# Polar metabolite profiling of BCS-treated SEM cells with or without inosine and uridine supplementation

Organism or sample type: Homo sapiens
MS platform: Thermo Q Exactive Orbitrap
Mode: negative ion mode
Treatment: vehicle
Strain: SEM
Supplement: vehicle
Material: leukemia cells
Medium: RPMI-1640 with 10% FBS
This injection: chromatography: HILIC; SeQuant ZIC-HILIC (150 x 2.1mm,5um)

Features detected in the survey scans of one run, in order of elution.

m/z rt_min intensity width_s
124.005 16.08 2.1e4 62
337.041 16.08 2.1e4 23
197.997 16.10 2.3e4 16
269.131 16.10 2.2e4 11
130.052 16.10 2.1e4 48
210.041 16.10 2.0e4 15
199.098 16.10 2.0e4 15
184.992 16.10 2.0e4 9
420.855 16.10 1.6e4 24
242.961 16.10 1.6e4 29
170.998 16.12 2.4e4 12
426.022 16.12 2.0e4 44
197.098 16.12 1.9e4 49
139.008 16.12 1.6e4 7
533.059 16.14 4.9e4 20
313.165 16.14 1.8e4 21
607.938 16.14 1.5e4 11
395.000 16.16 3.4e4 78
468.958 16.16 3.1e4 68
330.980 16.16 2.4e4 113
550.067 16.16 2.3e4 13
175.037 16.16 2.0e4 21
459.041 16.16 1.8e4 12
298.886 16.16 1.8e4 13
210.034 16.16 1.7e4 26
223.029 16.16 1.6e4 9
156.945 16.18 2.5e4 61
136.005 16.18 2.3e4 29
395.176 16.18 2.2e4 10
102.020 16.18 1.7e4 10
234.933 16.18 1.5e4 9
155.073 16.18 1.5e4 7
80.965 16.20 5.4e5 9
187.062 16.20 2.7e4 116
388.892 16.20 2.1e4 6
203.021 16.20 1.8e4 17
168.031 16.20 1.8e4 6
112.989 16.22 1.8e5 21
261.966 16.22 9.4e4 37
74.994 16.22 4.9e4 22
